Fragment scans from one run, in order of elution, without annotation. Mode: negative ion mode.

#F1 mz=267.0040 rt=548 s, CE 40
high (>20%): m/z 148.9826; 203.8365; 206.0016; 216.9898; 247.1854; 261.1557; 263.0459
mid (5-20%): m/z 122.0114; 122.9040; 136.1349; 137.9793; 142.9177; 146.1413; 179.1815; 179.8057; 185.9237; 187.8459; 189.0640; 207.1255; 217.0277; 253.9244; 260.2284

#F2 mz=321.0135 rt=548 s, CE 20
high (>20%): m/z 158.9327; 163.0009; 164.8083; 176.9993; 206.1460; 216.9812; 240.9801; 243.8215; 276.9899; 285.2797
mid (5-20%): m/z 118.0879; 165.8096; 167.0655; 169.1119; 179.1955; 210.1033; 211.9568; 217.0074; 244.9901; 277.0185; 280.8514; 290.7193

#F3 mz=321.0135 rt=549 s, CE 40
high (>20%): m/z 154.9926; 169.1209; 206.9878; 208.9910
mid (5-20%): m/z 131.0358; 143.9889; 156.9398; 157.1239; 172.8716; 196.1372; 225.7547; 254.0625; 283.9128; 289.2628; 297.0847; 298.9093; 315.3651
low (<5%): m/z 153.0723; 171.9631; 214.2305; 257.9564; 269.9359

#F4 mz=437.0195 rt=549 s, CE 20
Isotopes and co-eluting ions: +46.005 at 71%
high (>20%): m/z 139.0193; 195.0238; 195.0579; 216.9885; 254.9845; 265.0028; 268.9599; 272.9934; 281.0045; 291.0518; 292.9813; 313.0056; 314.9909; 318.9946; 328.9775; 332.9778; 353.0079; 356.9752; 373.0035; 375.3244; 393.3721; 419.3076

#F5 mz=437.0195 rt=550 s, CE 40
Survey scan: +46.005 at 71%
high (>20%): m/z 160.9838; 180.9878; 240.9852; 261.0536; 261.2613; 266.9858; 272.9997; 276.1586; 352.4242
mid (5-20%): m/z 112.9981; 125.0991; 152.8702; 171.8597; 179.0141; 179.9503; 195.0043; 222.9843; 252.1321; 254.0034; 290.9804; 293.3096; 394.7656

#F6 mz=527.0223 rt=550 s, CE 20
high (>20%): m/z 112.9797; 114.9883; 152.9954; 166.9890; 167.0713; 167.1389; 178.9977; 186.9767; 224.9934; 254.9887; 286.9907; 298.9954; 310.2029; 313.0269; 334.9746; 343.0203; 345.0102; 350.9958; 362.9838; 383.0128; 398.9862; 402.9906

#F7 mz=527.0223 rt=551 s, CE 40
high (>20%): m/z 149.0003; 166.9922; 167.1008; 170.0352; 199.1435; 227.0264; 240.9898; 246.9787; 254.9889; 266.9852; 275.9959; 276.9905; 284.9917; 302.9847; 303.0058; 312.9931; 315.0264; 324.9930; 331.9078; 378.9985; 387.0002; 507.0048

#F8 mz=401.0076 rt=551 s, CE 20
high (>20%): m/z 111.0787; 178.9731; 215.0096; 221.2747; 228.9846; 233.0000; 237.0119; 256.9790; 281.0222; 296.9962; 340.9827; 360.9944
mid (5-20%): m/z 120.9880; 207.0254; 231.7862; 254.9832; 263.1643; 296.3325; 361.0549; 381.0309; 382.7015; 394.8900

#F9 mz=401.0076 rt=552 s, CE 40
high (>20%): m/z 116.9937; 154.9893; 169.0816; 176.9926; 216.9880; 226.9889; 239.1526; 256.9866; 257.0239; 264.9841; 321.7806
mid (5-20%): m/z 120.0604; 187.9423; 282.9470; 318.2167; 389.1353; 392.7511
low (<5%): m/z 209.7708; 215.2610; 239.9177; 360.8369; 364.9166

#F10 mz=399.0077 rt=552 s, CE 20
high (>20%): m/z 112.9847; 164.9782; 168.9906; 174.9811; 178.9920; 182.0082; 214.9936; 231.0207; 246.9933; 255.0056; 265.2517; 290.9453; 292.2676; 312.9715; 339.2891; 340.9832; 378.9979
mid (5-20%): m/z 253.0068; 266.9960; 319.0121; 319.7764; 321.3949

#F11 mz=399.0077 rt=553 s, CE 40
high (>20%): m/z 178.9941; 183.0043; 214.9884; 238.9929; 262.9737; 298.9946; 310.8985
mid (5-20%): m/z 122.9309; 138.0241; 199.0057; 234.9961; 253.0714; 293.0298; 389.8180; 390.9755; 392.8545
low (<5%): m/z 163.8412; 168.1277; 239.0245; 330.9070; 358.7925; 367.9447

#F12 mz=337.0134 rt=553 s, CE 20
high (>20%): m/z 172.9981; 190.9920; 206.9823; 209.1567; 214.0186; 238.9937; 249.9863; 297.0116
mid (5-20%): m/z 182.8573; 191.0195; 214.0779; 297.0488; 302.1519
low (<5%): m/z 174.8578; 205.8266; 209.1754; 216.2299; 227.7389; 235.8798; 236.1469; 250.0343; 250.7484

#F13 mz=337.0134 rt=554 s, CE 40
high (>20%): m/z 140.9948
mid (5-20%): m/z 138.0237; 144.9375; 150.9675; 156.0851; 181.0526; 185.8416; 186.1118; 226.0317; 283.8952; 284.0007; 299.6972; 313.9959
low (<5%): m/z 122.8420; 147.1348; 179.1581; 184.8461; 192.8927; 206.7551; 242.7478; 257.1808; 293.1488

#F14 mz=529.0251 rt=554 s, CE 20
high (>20%): m/z 130.0173; 180.9767; 181.0482; 227.1269; 230.9879; 240.9910; 285.0177; 297.0181; 304.9847; 324.9763; 342.9263; 344.9883; 363.9801; 370.9914; 375.0213; 380.9724; 382.9865; 385.0058; 442.0133; 446.0241; 469.0442; 469.3560

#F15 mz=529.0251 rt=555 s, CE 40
high (>20%): m/z 116.9930; 206.9858; 226.9888; 237.0162; 252.0174; 279.0080; 280.9821; 282.9995; 284.9873; 285.0169; 296.9978; 302.9806; 314.9798; 321.0157; 329.0028; 336.9922; 342.9866; 344.3929; 377.9762; 400.9909; 468.9731; 499.9905

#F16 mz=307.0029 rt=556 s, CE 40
high (>20%): m/z 116.9958
mid (5-20%): m/z 101.8739; 126.1551; 145.0923; 181.0947; 183.8051; 207.0755; 214.1644; 216.9924; 286.6875; 296.7074
low (<5%): m/z 105.0673; 110.8429; 126.0341; 131.0708; 136.0335; 159.8033; 175.9197; 192.9367; 202.0977; 230.7342; 263.0459

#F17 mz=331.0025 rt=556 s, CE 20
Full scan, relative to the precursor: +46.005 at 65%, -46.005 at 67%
high (>20%): m/z 111.0040; 122.9502; 123.0084; 151.0023; 164.9914; 170.9845; 199.0209; 222.9935; 245.0063; 250.9848; 270.9927; 290.9721
mid (5-20%): m/z 130.9258; 154.1024; 173.0256; 179.9739; 205.9322; 235.8211; 246.1070; 247.1990; 278.9784; 326.1431

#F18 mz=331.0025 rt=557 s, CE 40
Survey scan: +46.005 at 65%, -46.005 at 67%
high (>20%): m/z 128.9924; 129.9999; 152.9949; 194.9859; 244.9942; 260.8968
mid (5-20%): m/z 114.8462; 171.1935; 274.8534; 278.2646; 302.8473; 304.2162
low (<5%): m/z 111.9510; 122.0651; 134.9004; 138.9497; 146.9661; 150.1868; 173.7962; 208.1626; 233.0954; 291.0098

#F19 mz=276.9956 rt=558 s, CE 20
high (>20%): m/z 125.0030; 129.1524; 152.1833; 187.0004; 187.1338; 206.9816; 228.9866
mid (5-20%): m/z 103.0105; 110.9491; 123.1204; 137.9215; 140.0046; 150.9590; 158.9475; 171.0843; 187.8899; 206.0936; 225.9272; 231.0880; 235.0795; 258.7108; 265.7119

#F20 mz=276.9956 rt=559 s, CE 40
high (>20%): m/z 116.9922; 151.1983; 159.9616; 216.2061; 232.2810; 232.2950; 237.7417; 275.2224
mid (5-20%): m/z 117.0154; 117.9482; 128.9863; 151.0402; 157.0988; 175.2108; 196.1566; 216.0357; 219.1075; 236.0561; 249.7584; 255.0998; 261.8012; 266.3152

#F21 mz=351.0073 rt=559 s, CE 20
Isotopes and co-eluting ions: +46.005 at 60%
high (>20%): m/z 198.9963; 206.9797; 218.9848; 226.9944; 272.9786; 282.9470; 310.9757; 331.0020
mid (5-20%): m/z 155.2046; 161.1775; 194.9800; 196.7853; 218.8143; 219.1693; 250.7594; 288.9554; 291.1581; 316.1436; 320.2491
low (<5%): m/z 110.1341; 232.8195; 278.3110

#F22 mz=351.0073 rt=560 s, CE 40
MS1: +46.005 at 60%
high (>20%): m/z 123.0020; 138.9966; 164.9909; 182.9849; 220.9832; 223.0161; 233.0583; 301.3029
mid (5-20%): m/z 115.9030; 116.9971; 136.0067; 139.0467; 183.0039; 204.9843; 208.8905; 247.2100
low (<5%): m/z 180.1742; 208.1575; 252.1928; 264.8138; 294.2452; 348.9303

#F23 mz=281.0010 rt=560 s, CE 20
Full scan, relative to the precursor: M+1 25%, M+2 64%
high (>20%): m/z 137.0200; 166.9927; 194.9874; 200.9921; 204.9886; 220.0490; 232.9816; 251.9949
mid (5-20%): m/z 107.9665; 114.0688; 140.9223; 159.9176; 168.0285; 169.0712; 169.8406; 195.9425; 200.0616; 226.0997; 262.7979; 266.0032; 268.2933; 273.7191

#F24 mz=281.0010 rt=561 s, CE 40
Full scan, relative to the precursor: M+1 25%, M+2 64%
high (>20%): m/z 116.9951; 120.9886; 129.9993; 132.9889; 172.9986; 182.1208
mid (5-20%): m/z 133.0271; 136.0172; 141.9313; 173.0246; 230.7499; 257.3091; 270.0800
low (<5%): m/z 172.8762; 199.0057; 209.7582; 209.8766; 211.1730; 214.1084; 238.7291; 253.2098; 263.8020

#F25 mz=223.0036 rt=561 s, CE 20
high (>20%): m/z 116.9953; 135.0166; 163.0020; 183.1404
mid (5-20%): m/z 106.1463; 114.1245; 169.8451
low (<5%): m/z 102.0319; 102.9187; 111.0553; 113.0722; 135.0984; 136.9108; 149.9441; 153.8518; 190.2419; 208.1525; 208.2478; 209.0012; 211.8809

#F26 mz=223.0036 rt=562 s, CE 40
high (>20%): m/z 100.0330; 119.1294; 119.9767; 123.1392; 140.1674; 141.9229; 148.8505; 151.0188; 151.1769; 154.9265; 160.9827; 168.8272; 180.8085; 181.0947; 182.7782; 183.8069; 185.7894; 204.0696; 206.0312; 211.9619; 216.0664; 216.1890

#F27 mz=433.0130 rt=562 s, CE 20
high (>20%): m/z 113.0594; 129.0155; 199.1357; 209.0023; 224.9356; 228.9926; 239.0116; 243.1210; 260.9972; 272.9944; 285.0540; 286.9969; 288.9892; 301.0112; 303.8949; 308.9915; 433.0078
mid (5-20%): m/z 193.0042; 229.2267; 284.9859; 334.0025; 372.9903

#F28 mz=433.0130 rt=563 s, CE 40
high (>20%): m/z 116.9940; 117.9984; 154.9890; 190.0643; 240.9862; 268.9828; 289.0253
mid (5-20%): m/z 139.9048; 149.9951; 174.1860; 201.9001; 202.9929; 203.9058; 266.3322; 269.7931; 276.9813; 339.2119; 396.7645
low (<5%): m/z 107.8653; 184.8952; 193.2459; 305.0050

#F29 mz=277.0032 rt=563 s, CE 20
high (>20%): m/z 109.9880; 116.9913; 219.7670; 226.9938
mid (5-20%): m/z 101.0894; 111.9180; 129.1443; 139.8801; 162.2076; 167.9957; 175.2062; 180.1671; 180.9726; 221.1140; 233.9987; 239.8692; 241.8549; 241.9035; 249.9727; 250.7661; 264.9666; 269.3250

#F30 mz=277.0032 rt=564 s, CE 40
high (>20%): m/z 140.9953; 273.9042
mid (5-20%): m/z 100.0817; 100.9529; 130.1181; 140.0888; 150.8138; 163.9767; 166.0503; 168.9537; 176.8760; 178.8187; 186.9902; 187.2042; 194.0228; 198.9861; 214.0321; 220.2412; 227.0154; 246.3088; 258.2692; 270.7705

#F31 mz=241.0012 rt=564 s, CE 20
high (>20%): m/z 124.0180; 154.9929
mid (5-20%): m/z 103.9654; 135.0701; 146.1622; 158.0414; 159.1667; 182.9898; 204.9048
low (<5%): m/z 110.0573; 115.0328; 124.0591; 124.9280; 147.1411; 150.8047; 152.8315; 184.8522; 188.2188; 188.8442; 194.1571; 199.7728; 218.8966

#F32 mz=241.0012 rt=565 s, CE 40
high (>20%): m/z 116.9945
mid (5-20%): m/z 106.8611; 117.0169; 141.8939; 164.1484; 180.8468; 189.2202
low (<5%): m/z 104.0077; 134.1102; 143.8179; 154.9664; 155.1873; 156.1893; 159.1053; 168.9356; 175.0037; 183.1733; 186.2256; 215.1730

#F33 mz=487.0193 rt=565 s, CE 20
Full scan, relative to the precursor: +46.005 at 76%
high (>20%): m/z 112.9878; 132.9891; 137.0961; 152.9943; 194.8107; 214.9930; 228.9739; 229.9965; 232.0034; 234.9959; 250.9834; 278.9833; 281.0005; 295.0016; 302.9802; 322.9911; 323.9994; 339.2901; 363.0137; 364.9769; 382.9357; 385.0045

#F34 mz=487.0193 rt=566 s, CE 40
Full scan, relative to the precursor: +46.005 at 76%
high (>20%): m/z 106.0891; 143.0242; 176.9967; 200.9964; 242.9910; 252.9912; 256.9821; 261.0100; 264.9910; 271.9879; 280.9845; 283.0168; 292.9825; 294.9993; 300.0294; 302.9863; 311.0100; 424.8629
mid (5-20%): m/z 164.9914; 282.8322; 287.0910; 347.0052

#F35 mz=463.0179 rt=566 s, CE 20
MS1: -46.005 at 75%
high (>20%): m/z 159.0672; 164.9951; 168.9858; 186.9958; 191.0148; 219.0044; 255.0058; 269.0244; 276.9855; 279.0022; 282.9941; 299.0117; 302.9039; 303.0116; 306.9825; 310.2493; 312.0134; 319.0090; 336.9935; 379.2850; 383.0160; 445.0216

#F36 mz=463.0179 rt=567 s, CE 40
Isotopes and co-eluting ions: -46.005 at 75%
high (>20%): m/z 108.9875; 153.0152; 184.9866; 199.2099; 202.0143; 205.0096; 252.9681; 252.9899; 259.0070; 269.0244; 284.0084; 306.9777; 329.9969
mid (5-20%): m/z 101.0406; 159.0395; 231.0457; 236.8045; 310.9968; 366.8518; 377.7256; 395.1732; 411.8005

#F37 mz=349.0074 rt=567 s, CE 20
high (>20%): m/z 118.9954; 176.9931; 194.9706; 206.9806; 209.0111; 231.0036; 268.9994; 280.9952; 282.9776
mid (5-20%): m/z 112.0173; 155.0341; 167.9023; 176.9214; 190.0549; 244.9194; 258.8954; 269.0315; 269.7189; 291.2962; 293.6848; 304.2708; 330.3128

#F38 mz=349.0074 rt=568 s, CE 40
high (>20%): m/z 178.9912; 181.0064; 187.9660; 237.9815
mid (5-20%): m/z 103.9477; 110.8795; 112.8948; 129.9080; 129.9396; 167.8468; 169.0938; 181.0900; 187.9762; 212.1595; 220.7832; 257.9006; 260.8625; 281.1309; 294.9374; 305.7809; 339.3144; 339.8717

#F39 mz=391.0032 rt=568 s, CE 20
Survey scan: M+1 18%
high (>20%): m/z 159.0030; 201.0280; 224.9979; 228.9999; 243.1275; 262.9924; 285.9942; 290.9925; 299.2087; 304.9789
mid (5-20%): m/z 110.1492; 122.8695; 145.1007; 156.9918; 171.1071; 243.9953; 250.9686; 274.1125; 278.9837; 374.7314; 378.8752; 385.0107

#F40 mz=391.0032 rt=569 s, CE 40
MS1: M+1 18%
high (>20%): m/z 132.9906; 159.1325; 162.9977; 178.9915; 232.9850; 240.9891; 272.9952; 310.9948
mid (5-20%): m/z 163.0240; 176.8113; 188.8394; 198.9984; 204.9698; 217.2490; 248.7265; 256.1949; 273.7421; 311.0299; 319.1488; 335.3299; 374.9401; 375.7147

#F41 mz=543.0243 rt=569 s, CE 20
high (>20%): m/z 192.0342; 226.0282; 265.1099; 268.9848; 272.2162; 288.9944; 297.0376; 299.0303; 302.9866; 314.9836; 339.0076; 342.9843; 355.0008; 361.1022; 380.0040; 416.9977; 422.0173; 438.3701; 441.1088; 447.2073; 458.0377; 504.9713

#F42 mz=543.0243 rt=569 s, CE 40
high (>20%): m/z 126.9001; 170.9848; 184.9854; 210.9786; 262.0107; 262.9947; 282.9944; 286.0262; 286.9988; 298.9919; 306.9810; 310.9951; 311.2437; 314.9814; 319.0377; 338.9836; 339.0435; 352.9751; 360.9894; 366.9788; 394.9837; 399.0508

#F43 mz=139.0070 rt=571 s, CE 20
high (>20%): m/z 101.0125; 101.0894; 117.9897; 118.9433; 125.1224

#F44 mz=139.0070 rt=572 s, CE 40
high (>20%): m/z 100.0119; 102.0178; 105.0245; 105.0922; 107.8762; 135.9338

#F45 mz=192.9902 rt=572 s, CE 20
high (>20%): m/z 100.1269; 121.0632; 188.8681
mid (5-20%): m/z 105.8982; 117.9595; 118.1370; 122.0037; 122.8307; 123.0466; 126.0469; 129.1325; 130.1062; 142.9805; 143.0309; 153.0164; 159.9088; 165.8187; 175.1924; 176.8853; 178.0826; 182.8253; 183.2251

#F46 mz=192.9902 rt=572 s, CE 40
high (>20%): m/z 100.8658; 103.8875; 119.1267; 121.9714; 140.0858; 158.8116; 164.9780; 165.1477; 175.8741; 182.8488; 185.1076; 188.8920

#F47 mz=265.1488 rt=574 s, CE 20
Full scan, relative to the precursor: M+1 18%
high (>20%): m/z 216.9908; 265.1500
mid (5-20%): m/z 108.0171; 180.8328; 181.0331; 245.0827; 250.2381; 263.0235
low (<5%): m/z 112.0872; 113.9792; 123.0548; 125.1496; 158.0633; 176.9870; 189.8488; 197.1805; 200.8936; 217.0333; 217.1460; 226.7379; 255.1497; 259.2812

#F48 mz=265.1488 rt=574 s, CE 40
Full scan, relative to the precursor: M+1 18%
high (>20%): m/z 156.9937; 180.0301
mid (5-20%): m/z 108.1002; 109.9990; 177.9133; 227.8963; 243.9625
low (<5%): m/z 100.0295; 109.8422; 110.1107; 135.8713; 159.9088; 162.0279; 166.9262; 169.1119; 176.1742; 180.0739; 204.1789; 217.0845; 236.2220; 239.0461; 243.0880

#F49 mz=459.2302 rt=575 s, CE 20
high (>20%): m/z 143.0680; 201.0289; 253.0591; 275.0176; 409.7828; 459.2293
mid (5-20%): m/z 127.0771; 135.0026; 177.1125; 188.9976; 195.7791; 233.0067; 240.9910; 286.0308; 286.9937; 290.0384; 294.9943; 315.9925; 354.9791; 373.3103; 415.2802; 420.9750

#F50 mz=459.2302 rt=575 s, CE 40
high (>20%): m/z 162.8387; 191.1076; 205.1578; 231.9986; 238.9937; 253.0648; 268.9891; 278.0399; 288.9869; 306.9756; 443.1766; 459.2236
mid (5-20%): m/z 100.8762; 192.0875; 199.2562; 247.0134; 267.0031; 373.1781; 445.8614
low (<5%): m/z 181.7878; 365.0867; 439.0175

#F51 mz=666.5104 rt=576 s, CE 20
high (>20%): m/z 113.0621; 128.9979; 185.0285; 231.0401; 241.2207; 255.9897; 349.0065; 377.2120; 384.0031; 395.2224; 396.0728; 420.9789; 480.9722; 482.0193; 493.0299; 593.4996; 603.5309; 622.5385; 629.0238; 631.4150; 649.5271; 666.5085

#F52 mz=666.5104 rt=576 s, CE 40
high (>20%): m/z 152.9949; 241.2174
mid (5-20%): m/z 109.0098; 115.0188; 139.0267; 157.0870; 161.0021; 180.9876; 205.1589; 250.9916; 258.9973; 259.9964; 277.0107; 288.2883; 302.9934; 334.0178; 348.0275; 396.0219; 397.0346; 403.0158; 421.9950; 439.0422

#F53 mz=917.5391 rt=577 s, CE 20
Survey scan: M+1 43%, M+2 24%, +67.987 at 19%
high (>20%): m/z 487.0478; 714.0687; 829.4513; 899.5252; 917.5339
mid (5-20%): m/z 269.0047; 284.2664; 409.0418; 418.1846; 477.9249; 479.0179; 497.0025; 519.0176; 608.0280; 617.9801; 664.0105; 716.0760; 747.4151; 755.1166; 759.0159; 896.9990; 900.0389

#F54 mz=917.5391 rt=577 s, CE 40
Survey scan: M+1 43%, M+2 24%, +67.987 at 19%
high (>20%): m/z 113.0985; 152.9951; 170.9910; 191.0099; 283.2626; 297.0424; 315.2143; 341.0055; 450.9781; 458.9828; 529.0526; 548.9783; 581.3067; 581.4438; 584.9733; 585.4902; 589.0114; 599.3746; 609.0145; 680.9877; 800.0323; 829.4470

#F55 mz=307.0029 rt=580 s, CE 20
high (>20%): m/z 112.9966; 128.9987; 136.9812; 149.8552; 152.9941; 238.9903; 247.0107; 266.9805
mid (5-20%): m/z 100.9915; 113.0246; 113.1239; 138.8747; 150.1485; 179.0466; 233.8870; 235.9012; 236.2591; 255.1998; 264.2088; 270.8048; 285.8551; 304.0828

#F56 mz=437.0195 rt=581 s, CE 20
high (>20%): m/z 235.0001; 245.0178; 252.9944; 272.9855; 292.9921; 328.9871; 337.0008; 373.0543; 376.9825; 377.0190; 417.0037
mid (5-20%): m/z 127.0274; 133.8526; 157.9584; 216.2197; 245.0448; 285.0248; 353.7854; 357.3912; 381.1592; 390.3776; 421.7370

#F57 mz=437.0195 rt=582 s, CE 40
high (>20%): m/z 178.9912; 190.9926; 212.9943; 215.9848; 234.9963; 266.9857; 268.9875; 278.9859; 333.2264; 377.0011
mid (5-20%): m/z 142.1384; 153.1288; 166.0067; 179.0137; 201.0132; 230.8714; 255.7110; 275.2686; 285.8728; 295.6782; 326.6707; 361.0153

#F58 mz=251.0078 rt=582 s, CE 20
high (>20%): m/z 116.9964; 182.9854; 190.9881; 202.9933
mid (5-20%): m/z 112.1203; 117.0287; 119.1140; 120.0988; 176.9963; 177.0564; 186.9399; 211.0176; 231.9874; 231.9994; 234.1263; 234.7769
low (<5%): m/z 105.0281; 117.0451; 127.0392; 216.0459; 231.0985; 234.8092

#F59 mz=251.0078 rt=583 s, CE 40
high (>20%): m/z 117.0325; 123.1079; 134.8666; 144.0031; 166.8768; 224.9301
mid (5-20%): m/z 103.8591; 106.0460; 137.1549; 138.1094; 140.8721; 151.1939; 162.7971; 172.9859; 195.9668; 200.0960; 213.9609; 215.8978; 223.2699; 224.1175; 234.7971; 241.9144

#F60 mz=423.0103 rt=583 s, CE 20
high (>20%): m/z 184.9619; 206.9835; 210.2651; 224.9933; 230.9921; 239.0195; 248.9932; 256.9862; 257.0113; 278.9870; 283.1482; 298.9909; 314.9867; 316.9855; 355.2097; 361.3461; 405.0464
mid (5-20%): m/z 123.9075; 157.9060; 204.9902; 298.0023; 421.0521

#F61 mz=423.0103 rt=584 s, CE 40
high (>20%): m/z 110.9859; 151.0743; 164.9962; 199.9902; 202.9878; 212.9745; 244.9783; 252.9841; 278.9801; 317.1342
mid (5-20%): m/z 115.0363; 175.8280; 175.9894; 180.9873; 186.9937; 261.7281; 276.3367; 314.9825; 316.9972; 317.2820; 375.6540; 389.8284

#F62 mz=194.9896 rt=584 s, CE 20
high (>20%): m/z 128.9949; 144.9918; 164.8662
mid (5-20%): m/z 101.9757; 129.0495; 152.1832
low (<5%): m/z 100.9042; 117.9595; 118.8704; 118.9462; 129.1167; 136.1349; 139.9500; 145.0337; 160.8026; 169.1255; 170.2078; 171.2026; 177.0333; 183.2112; 185.0448; 189.0432

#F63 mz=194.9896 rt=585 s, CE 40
high (>20%): m/z 100.8971; 115.9330; 124.0630; 125.8615; 131.9626; 135.9605; 150.9077; 151.1855; 153.0594; 161.0017; 167.8799; 169.0757; 172.1547; 175.8003; 185.8143; 191.0676

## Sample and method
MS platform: Agilent 6560 Ion Mobility
Preparation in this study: Cell lysis, methanol protein precipitation, MTBE liquid-liquid extraction with SPLASH LIPIDOMIX; hydrophobic phase analysed by reversed-phase LC-MS (Hypersil GOLD aQ) on Agilent 6560 ion mobility, negative mode.
Sample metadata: method: negative mode, DDA, reversed phase lipidomics; run type: pooled QC; material: Kidney; chromatography: Reversed phase; Thermo Hypersil GOLD aQ (100 x 2.1mm,1.9um)
Study: Hypertonic stress promotes intracellular lipid accumulation via glutamine anaplerosis
